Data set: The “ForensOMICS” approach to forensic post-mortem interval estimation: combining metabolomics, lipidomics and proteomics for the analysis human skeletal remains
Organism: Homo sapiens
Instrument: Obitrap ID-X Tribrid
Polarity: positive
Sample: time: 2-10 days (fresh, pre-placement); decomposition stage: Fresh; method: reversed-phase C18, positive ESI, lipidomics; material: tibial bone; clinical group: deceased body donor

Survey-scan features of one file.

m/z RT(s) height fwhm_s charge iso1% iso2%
645.563 614 3.5e5 7 - - -
964.799 615 1.2e6 24 - - -
947.812 615 7.3e5 13 - - -
951.806 615 3.3e5 13 - - -
936.771 616 5.4e5 11 - - -
965.801 617 1.1e6 16 - - -
708.631 617 8.4e5 8 1 47 -
647.461 618 1.5e6 26 1 46 -
541.452 618 4.5e5 9 - - -
383.333 618 4.2e5 4 - - -
524.376 618 3.7e5 12 - - -
865.691 618 3.5e5 14 1 57 -
972.824 618 3.3e5 5 - - -
725.610 618 3.0e5 4 - - -
943.735 618 3.7e5 11 1 80 -
843.708 619 3.7e5 7 1 81 -
597.753 619 2.9e5 13 - - -
758.646 619 2.8e5 7 - - -
917.721 620 8.5e5 11 1 67 -
904.798 620 1.1e6 8 1 52 -
891.706 620 9.9e5 9 1 55 -
931.819 620 5.7e5 5 - - -
563.070 621 7.2e5 8 - - -
990.830 621 5.6e5 8 1 89 -
614.625 621 3.6e5 4 - - -
869.724 622 1.2e6 14 1 60 -
876.766 622 1.2e6 11 1 57 -
885.717 622 8.5e5 9 - - -
709.517 622 8.0e5 3 - - -
836.590 622 7.6e5 4 - - -
816.642 622 6.8e5 9 - - -
880.116 622 6.8e5 3 1 31 -
874.788 622 6.4e5 3 - - -
876.663 622 5.2e5 5 - - -
901.627 622 4.9e5 4 - - -
778.549 622 4.9e5 4 - - -
616.491 622 4.1e5 4 - - -
585.478 622 3.8e5 3 - - -
850.751 622 3.6e5 10 - - -
822.575 622 3.5e5 32 - - -
469.362 622 3.4e5 4 - - -
1009.828 622 3.3e5 7 - - -
491.877 622 3.2e5 4 - - -
492.365 622 2.9e5 14 - - -
534.389 622 2.8e5 16 - - -
902.782 622 1.5e6 11 1 54 -
1036.773 622 9.4e5 4 - - -
930.816 622 9.1e5 3 - - -
1124.826 622 8.4e5 4 1 71 -
927.707 622 6.2e5 10 1 59 -
1081.804 622 6.1e5 4 - - -
760.580 622 4.8e5 3 - - -
866.100 622 4.8e5 4 - - -
1169.856 622 4.5e5 4 - - -
945.653 622 3.9e5 3 2 82 -
977.854 622 3.6e5 11 - - -
572.465 622 3.5e5 6 - - -
483.880 622 3.2e5 30 - - -
607.766 622 3.1e5 9 - - -
717.522 622 3.1e5 22 - - -
443.339 622 2.9e5 6 - - -
711.650 622 2.9e5 3 - - -
726.641 623 1.5e6 5 - - -
663.573 623 3.7e5 6 - - -
698.610 625 6.9e5 5 - - -
727.645 625 6.8e5 6 1 32 -
760.648 625 6.5e5 5 1 52 -
680.600 625 5.3e5 4 1 44 -
660.666 625 3.8e5 6 - - -
676.662 625 1.4e6 4 1 60 -
872.740 625 5.1e5 8 - - -
658.651 625 3.4e5 4 - - -
788.676 625 3.3e5 7 - - -
684.616 626 1.0e6 7 1 45 -
608.635 626 6.5e5 4 1 39 -
949.828 626 5.7e5 11 - - -
626.610 626 3.9e5 5 1 61 -
612.428 626 3.8e5 4 - - -
945.653 626 3.3e5 11 - - -
974.839 627 8.6e5 9 1 64 -
732.619 627 7.6e5 4 1 51 -
953.722 627 6.2e5 10 1 71 43
509.700 627 3.2e5 4 - - -
721.579 628 4.9e5 4 - - -
920.313 628 1.1e6 4 1 87 96
898.757 628 4.9e5 7 - - -
961.741 628 4.7e5 10 - - -
671.578 629 1.8e6 5 1 51 -
777.545 629 1.6e6 2 - - -
857.600 629 1.2e6 4 - - -
879.614 629 7.7e5 10 1 55 -
902.128 629 7.5e5 6 2 61 -
1125.829 629 5.9e5 4 - - -
844.087 629 5.6e5 14 - - -
993.751 629 5.3e5 6 - - -
1081.803 629 5.2e5 4 - - -
1037.776 629 5.0e5 5 - - -
920.688 629 5.0e5 8 1 39 -
570.422 629 4.9e5 6 - - -
900.766 629 4.0e5 8 1 65 -
541.415 629 3.8e5 4 - - -
1053.772 629 3.7e5 21 - - -
616.490 629 3.6e5 10 - - -
877.666 629 3.3e5 8 - - -
965.719 629 2.9e5 31 - - -
1003.867 629 2.9e5 7 - - -
734.646 630 1.8e6 7 1 61 -
695.704 630 1.4e6 4 1 48 -
829.729 630 1.3e6 6 1 42 18
706.615 630 1.2e6 5 1 52 -
738.660 630 9.6e5 5 1 37 -
800.060 630 9.2e5 4 2 57 -
703.542 630 8.2e5 10 1 30 -
904.693 630 7.0e5 5 - - -
822.073 630 6.2e5 8 2 72 -
482.371 630 5.2e5 5 - - -
1011.844 630 5.0e5 6 - - -
989.858 630 4.8e5 4 - - -
421.354 630 4.7e5 4 - - -
793.065 630 4.6e5 5 - - -
866.100 630 4.5e5 12 - - -
924.141 630 4.5e5 9 - - -
1140.820 630 3.6e5 11 - - -
679.709 630 3.6e5 3 - - -
407.338 630 3.1e5 21 - - -
1022.896 630 2.7e5 14 - - -
946.154 631 3.2e5 9 - - -
772.647 631 5.3e5 4 1 75 -
599.504 631 4.1e5 10 - - -
683.618 632 9.8e5 5 - - -
724.661 632 5.0e5 4 1 64 -
578.415 632 4.4e5 11 - - -
872.771 632 8.6e5 8 1 74 -
727.625 632 7.4e5 5 1 56 -
800.677 632 3.8e5 4 - - -
764.676 633 1.3e6 9 1 55 -
928.799 633 3.9e5 12 - - -
554.394 633 2.8e5 6 - - -
1056.298 633 1.0e6 4 1 66 -
837.738 633 8.5e5 6 1 50 20
1055.299 633 8.2e5 5 - - -
1054.298 634 7.6e5 5 - - -
923.640 635 3.2e5 6 - - -
898.788 635 5.9e5 11 - - -
921.801 635 4.9e5 8 1 90 -
894.775 635 3.8e5 11 - - -
577.520 635 3.5e5 6 - - -
924.642 635 3.0e5 5 - - -
1058.296 635 2.9e5 4 - - -
929.800 635 2.8e5 14 - - -
836.735 636 1.3e6 8 - - -
790.692 636 1.0e6 8 1 48 -
798.662 636 9.4e5 5 1 58 -
756.536 636 6.9e5 9 - - -
826.692 636 6.2e5 4 1 55 -
844.588 636 2.8e5 16 - - -
995.849 636 7.2e5 14 - - -
899.790 636 5.5e5 9 - - -
948.824 637 7.9e5 23 - - -
824.678 637 4.4e5 4 - - -
994.845 638 9.6e5 13 - - -
788.678 639 1.3e6 8 1 56 -
685.555 639 5.3e5 7 1 63 -
816.707 640 7.1e5 9 1 44 -
954.814 640 2.9e5 11 - - -
722.646 640 2.9e5 6 - - -
652.661 641 1.6e6 5 1 50 20
961.746 641 4.5e5 5 1 53 -
871.739 641 1.7e6 17 - - -
814.693 642 8.7e5 8 1 74 -
986.837 643 1.7e6 31 1 57 -
872.742 643 9.0e5 15 - - -
842.723 643 6.5e5 5 1 74 -
993.833 643 5.9e5 12 - - -
737.664 643 3.8e5 7 - - -
950.836 643 3.7e5 28 - - -
963.760 643 3.5e5 10 - - -
981.824 643 3.4e5 4 - - -
955.812 643 3.4e5 4 - - -
554.060 643 3.3e5 13 - - -
1141.824 643 3.3e5 5 - - -
539.385 643 3.2e5 10 - - -
648.666 643 3.2e5 4 - - -
524.453 643 3.0e5 7 - - -
664.662 644 1.7e6 5 1 56 13
913.749 644 8.5e5 12 - - -
933.833 644 6.1e5 12 - - -
646.651 644 4.8e5 5 1 53 -
673.593 644 3.4e5 5 - - -
686.644 644 2.8e5 6 1 58 -
583.412 645 3.3e5 49 - - -
867.706 645 3.8e5 14 - - -
727.625 646 4.0e5 5 1 52 -
893.721 646 1.5e6 12 1 76 -
778.693 646 4.6e5 7 - - -
904.797 647 1.5e6 14 1 55 -
932.829 647 1.1e6 10 - - -
994.332 647 9.8e5 4 1 97 87
938.830 647 8.7e5 14 - - -
750.662 647 8.5e5 6 1 41 -
